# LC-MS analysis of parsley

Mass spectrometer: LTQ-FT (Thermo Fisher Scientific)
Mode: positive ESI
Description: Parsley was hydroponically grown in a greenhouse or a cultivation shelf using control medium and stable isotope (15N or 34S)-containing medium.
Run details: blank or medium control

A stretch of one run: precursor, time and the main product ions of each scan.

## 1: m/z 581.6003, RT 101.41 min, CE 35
563.5600/100
521.3360/42
507.2889/31
523.3088/30
493.4001/28
545.3530/24
293.2017/21
535.3902/20
467.3068/18
435.2319/16

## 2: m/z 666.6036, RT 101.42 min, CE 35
311.3208/100
648.3083/40
610.4405/21
649.0318/21
606.3787/18
336.3380/9
506.4144/7
617.2167/7
460.5467/6
604.4055/6

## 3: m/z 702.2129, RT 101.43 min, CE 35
683.5113/100
684.6014/63
641.5560/48
643.4180/30
613.4887/29
627.5198/27
655.5562/18
639.6687/15
640.6151/15
601.6909/15

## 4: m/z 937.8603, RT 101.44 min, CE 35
417.1282/100
430.9999/71
433.8990/18
769.4742/16
685.7452/14
609.7588/12
485.0704/12
387.2479/11
399.4923/10
415.3680/10

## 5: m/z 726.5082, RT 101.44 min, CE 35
708.6802/100
707.7261/79
691.4288/49
709.6354/32
681.4374/31
550.4238/27
475.2455/25
627.0432/22
641.6207/21
342.1619/21

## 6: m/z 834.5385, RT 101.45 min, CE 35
573.4017/100
591.3428/90
816.8263/76
313.3444/63
817.4763/63
799.5834/45
335.2106/37
539.2711/36
561.2808/26
781.4866/18

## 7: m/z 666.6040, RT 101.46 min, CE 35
311.3297/100
648.5587/87
607.9475/15
610.2170/15
647.4398/13
508.3532/12
389.2157/11
606.5623/11
336.3663/9
562.5216/9

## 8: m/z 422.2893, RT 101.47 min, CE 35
405.3234/100
403.6791/49
394.3820/32
420.4143/26
314.0499/25
359.3466/24
379.6987/12
265.0193/11
341.2974/11
202.9272/10

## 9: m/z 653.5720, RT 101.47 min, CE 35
383.2953/100
635.5456/42
401.2319/37
373.1297/18
201.0130/16
355.3524/16
389.3568/14
229.0586/12
215.0597/11
327.1653/11

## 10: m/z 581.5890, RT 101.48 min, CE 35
563.3019/100
521.3326/37
493.3859/32
507.2910/19
451.3147/16
449.2690/16
564.2834/16
545.2594/15
467.2236/14
523.0602/14

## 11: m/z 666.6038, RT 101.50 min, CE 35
648.4389/100
311.3256/90
610.5254/19
309.3425/13
578.3323/11
490.2025/10
508.2739/10
592.3530/9
649.2212/8
463.1359/8

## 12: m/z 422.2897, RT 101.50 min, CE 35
404.4153/100
403.4935/34
363.2347/30
386.3160/27
366.0824/26
236.1630/26
385.4376/24
364.2595/22
422.2916/20
405.2663/17

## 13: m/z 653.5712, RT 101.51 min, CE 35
383.3178/100
401.3214/54
635.7991/37
635.0193/30
333.2797/26
201.1013/25
369.0082/23
593.4305/20
373.2080/20
355.2206/19

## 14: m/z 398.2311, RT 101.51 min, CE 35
148.9974/100
268.1351/23
296.2351/22
314.2005/20
369.2028/16
240.1336/12

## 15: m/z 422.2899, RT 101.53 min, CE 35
404.4149/100
381.1700/44
364.4270/40
403.2228/32
363.4053/29
395.2403/21
345.6813/18
405.0573/18
276.6937/18
321.3390/16

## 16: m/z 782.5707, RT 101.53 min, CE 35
764.7575/100
747.1502/46
502.4011/38
763.8797/28
407.0505/24
722.5646/21
620.4308/21
694.6144/20
520.2637/19
666.4075/18

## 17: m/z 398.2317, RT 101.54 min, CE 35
148.9333/100
268.0925/22
314.1287/22
296.1980/21
369.1739/15
240.0655/15

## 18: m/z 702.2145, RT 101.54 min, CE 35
685.4633/100
684.5917/45
645.6300/20
503.2910/17
641.3492/15
644.5875/14
643.5702/13
615.5922/10
658.7041/9
543.4243/9

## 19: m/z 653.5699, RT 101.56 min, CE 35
383.2364/100
635.6193/32
401.1622/26
634.8878/24
201.0814/17
355.2897/17
373.3591/14
215.1380/14
333.1545/13
219.1075/13

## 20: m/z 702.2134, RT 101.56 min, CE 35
685.4880/100
684.5592/51
645.6147/22
503.2955/19
644.6976/14
615.7080/14
643.5294/13
658.5854/10
641.6181/10
639.7607/9

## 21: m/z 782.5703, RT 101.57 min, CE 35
763.9891/100
764.6384/95
722.4794/71
650.6059/70
450.9446/58
520.4899/58
502.7428/54
736.4772/50
447.3994/45
728.9619/41

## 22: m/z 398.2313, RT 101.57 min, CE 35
148.9469/100
268.1101/25
296.1660/24
314.1565/23
369.3139/16
240.1942/14

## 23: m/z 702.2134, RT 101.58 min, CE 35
685.5786/100
643.7016/83
686.5469/78
645.8859/40
615.5058/39
645.1318/31
641.5540/22
642.9525/20
517.3160/16
603.3455/15

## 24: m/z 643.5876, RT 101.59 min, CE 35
626.4288/100
586.5472/35
601.0413/34
627.6557/25
471.0897/23
556.4340/19
584.5344/19
227.1042/15
514.4532/15
560.5569/15

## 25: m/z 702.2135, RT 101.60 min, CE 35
685.3367/100
684.3392/30
645.6491/23
644.9484/20
643.4063/18
667.1706/16
642.7302/15
629.6268/14
503.3109/13
659.7672/12

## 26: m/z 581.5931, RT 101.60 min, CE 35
563.3486/100
521.2979/58
493.2300/35
523.4279/27
519.4482/22
409.2655/19
525.0643/18
351.3154/17
449.2148/17
507.3483/15

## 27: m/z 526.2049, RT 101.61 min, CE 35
507.3805/100
508.4387/77
509.1901/59
327.3403/29
476.4771/17
481.3626/15
470.1980/14
352.9615/14
489.5848/14
466.2216/12

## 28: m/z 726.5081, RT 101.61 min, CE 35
708.5750/100
707.9056/38
680.7932/27
303.2791/26
695.6342/24
691.3815/23
288.9934/23
596.6249/22
501.6610/22
638.3690/22

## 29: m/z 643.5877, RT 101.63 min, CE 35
626.3659/100
627.6240/64
585.9647/61
600.4507/59
584.4561/44
556.2939/39
590.9171/34
253.0663/30
547.7375/29
587.9022/28

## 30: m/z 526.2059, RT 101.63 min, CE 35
509.3089/100
507.4090/71
508.3333/44
327.2858/37
381.3954/15
467.3281/15
470.0993/14
494.0318/13
479.4820/11
299.1940/11
